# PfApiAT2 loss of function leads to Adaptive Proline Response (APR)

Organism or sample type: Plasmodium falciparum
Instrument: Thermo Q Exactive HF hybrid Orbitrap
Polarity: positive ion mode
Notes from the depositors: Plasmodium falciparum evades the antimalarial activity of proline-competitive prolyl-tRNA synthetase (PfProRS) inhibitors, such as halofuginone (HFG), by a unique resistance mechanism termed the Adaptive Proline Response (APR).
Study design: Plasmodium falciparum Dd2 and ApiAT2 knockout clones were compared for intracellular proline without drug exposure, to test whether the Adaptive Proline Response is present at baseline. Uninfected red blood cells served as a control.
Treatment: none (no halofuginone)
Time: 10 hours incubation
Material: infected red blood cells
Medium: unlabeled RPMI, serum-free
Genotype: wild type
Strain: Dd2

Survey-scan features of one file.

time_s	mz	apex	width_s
928	143.997	3.3e5	74
928	796.998	3.0e5	2
933	757.353	3.2e5	1
934	102.128	1.1e6	11
934	129.139	6.3e5	2
934	131.162	4.1e5	8
934	72.081	3.3e5	3
934	141.958	1.4e6	1
934	129.139	6.8e5	8
937	186.214	3.9e5	9
939	141.958	1.6e6	5
939	75.100	6.1e5	3
939	186.213	4.0e5	8
939	214.080	4.3e5	38
942	141.958	1.4e6	4
942	102.128	1.1e6	4
943	757.150	3.3e5	2
943	75.100	6.3e5	6
944	102.128	1.2e6	2
944	129.139	7.8e5	5
944	118.086	7.1e5	33
944	186.228	4.1e5	27
944	757.349	3.3e5	2
945	141.958	1.5e6	2
945	797.053	3.6e5	1
945	186.213	4.6e5	9
945	796.999	3.1e5	3
947	75.100	6.2e5	1
947	102.128	1.2e6	1
947	118.065	6.8e5	4
948	186.213	3.7e5	6
948	72.081	2.9e5	2
949	141.958	1.8e6	4
949	182.985	1.6e6	96
949	129.139	7.6e5	3
949	114.092	3.3e5	84
949	797.157	2.9e5	3
950	797.264	4.0e5	1
950	75.100	6.5e5	4
950	141.958	1.6e6	4
950	186.213	4.0e5	8
951	118.065	6.5e5	9
953	72.081	3.0e5	1
953	141.958	1.4e6	2
954	72.081	3.0e5	2
954	757.448	3.0e5	2
956	186.213	4.0e5	6
956	72.081	3.3e5	2
957	129.139	7.6e5	7
958	72.081	3.1e5	2
959	757.350	3.9e5	1
